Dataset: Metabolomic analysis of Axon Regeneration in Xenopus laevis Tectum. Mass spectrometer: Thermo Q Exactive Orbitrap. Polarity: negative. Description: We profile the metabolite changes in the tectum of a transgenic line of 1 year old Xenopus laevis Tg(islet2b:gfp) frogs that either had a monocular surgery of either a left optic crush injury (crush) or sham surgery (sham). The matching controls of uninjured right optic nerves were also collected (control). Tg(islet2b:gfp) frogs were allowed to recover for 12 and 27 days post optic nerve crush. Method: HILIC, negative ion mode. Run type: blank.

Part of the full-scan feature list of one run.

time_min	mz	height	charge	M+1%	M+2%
5.87	226.9659	3.5e2	-	-	-
5.92	87.7283	8.2e2	-	-	-
5.94	170.9435	2.1e4	-	-	-
5.94	238.9316	1.9e4	-	-	-
5.94	164.8353	1.8e4	-	-	-
5.94	190.9279	1.7e4	-	-	-
5.94	316.9481	1.5e4	-	-	-
5.94	170.8701	1.5e4	-	-	-
5.94	132.8668	1.1e4	-	-	-
5.94	172.8672	9.6e3	-	-	-
5.94	128.9585	8.9e3	-	-	-
5.94	306.9194	8.5e3	-	-	-
5.94	127.0002	8.3e3	-	-	-
5.94	384.9357	8.2e3	-	-	-
5.94	104.9527	6.6e3	-	-	-
5.94	228.9027	6.4e3	-	-	-
5.94	134.8639	6.4e3	-	-	-
5.94	326.9036	5.9e3	-	-	-
5.94	189.9310	5.9e3	-	-	-
5.94	240.9286	5.7e3	-	-	-
5.94	374.9068	5.7e3	-	-	-
5.94	194.9882	4.9e3	-	-	-
5.94	296.8905	4.8e3	-	-	-
5.94	134.8651	4.7e3	-	-	-
5.94	262.9763	4.3e3	-	-	-
5.94	204.9437	4.0e3	-	-	-
5.94	230.8997	3.9e3	-	-	-
5.94	257.9192	3.4e3	-	-	-
5.94	330.9638	3.3e3	-	-	-
5.94	129.9748	3.2e3	-	-	-
5.94	146.9377	3.2e3	-	-	-
5.94	316.8746	2.6e3	-	-	-
5.94	182.8961	2.5e3	-	-	-
5.94	308.9164	2.5e3	-	-	-
5.94	364.8779	2.4e3	-	-	-
5.94	332.9223	2.1e3	-	-	-
5.94	394.8909	2.1e3	-	-	-
5.94	432.8655	2.0e3	-	-	-
5.94	184.8859	2.0e3	-	-	-
5.94	442.8944	2.0e3	-	-	-
5.94	288.8589	1.9e3	-	-	-
5.94	169.8732	1.7e3	-	-	-
5.94	340.9192	1.6e3	-	-	-
5.94	376.9041	1.6e3	-	-	-
5.94	218.9632	1.5e3	-	-	-
5.94	434.8625	1.5e3	-	-	-
5.94	249.8874	1.5e3	-	-	-
5.94	520.9106	1.4e3	-	-	-
5.94	186.8829	1.3e3	-	-	-
5.94	315.8778	1.3e3	-	-	-
5.94	320.9350	1.2e3	-	-	-
5.94	388.9226	1.2e3	-	-	-
5.94	500.8530	1.2e3	-	-	-
5.94	145.9408	1.2e3	-	-	-
5.94	789.5065	8.4e2	-	-	-
5.94	534.9265	7.5e2	-	-	-
5.94	186.1031	6.9e2	-	-	-
6.02	170.8718	4.4e2	-	-	-
6.05	789.4879	7.9e2	-	-	-
6.11	126.9349	4.9e2	-	-	-
6.13	123.9010	5.1e2	-	-	-
6.16	400.9097	6.5e2	-	-	-
6.18	789.4726	7.3e2	-	-	-
6.21	105.0182	8.8e3	-	-	-
6.23	190.9279	8.5e3	-	-	-
6.23	189.9310	3.2e3	-	-	-
6.23	136.8620	2.2e3	-	-	-
6.23	136.9089	1.1e3	-	-	-
6.23	91.8758	5.9e2	-	-	-
6.23	452.8500	5.5e2	-	-	-
6.23	145.9408	5.2e2	-	-	-
6.23	408.9069	5.1e2	-	-	-
6.23	308.8432	4.8e2	-	-	-
6.26	249.9421	6.2e2	-	-	-
6.29	211.0648	4.5e2	-	-	-
6.31	87.7170	8.6e2	-	-	-
6.31	87.7238	7.7e2	-	-	-
6.31	310.9313	6.0e2	-	-	-
6.34	87.7159	4.6e2	-	-	-
6.36	82.9707	1.3e4	-	-	-
6.36	105.0182	1.0e4	-	-	-
6.36	93.0067	3.6e3	-	-	-
6.36	94.9239	2.9e3	-	-	-
6.36	84.9500	1.9e3	-	-	-
6.42	180.8994	2.3e3	-	-	-
6.42	191.9299	3.6e2	-	-	-
6.47	134.8639	6.7e3	-	-	-
6.47	166.8324	2.4e3	-	-	-
6.47	87.7196	7.6e2	-	-	-
6.47	87.7207	5.4e2	-	-	-
6.47	173.0843	4.6e2	-	-	-
6.55	132.8668	1.8e4	-	-	-
6.55	189.9310	5.9e3	-	-	-
6.55	104.9526	5.9e3	-	-	-
6.55	136.8621	5.2e3	-	-	-
6.55	208.9342	4.3e3	-	-	-
6.55	137.0081	3.6e3	-	-	-
6.55	316.8746	3.3e3	-	-	-
6.55	146.9377	3.0e3	-	-	-
6.55	126.8800	2.7e3	-	-	-
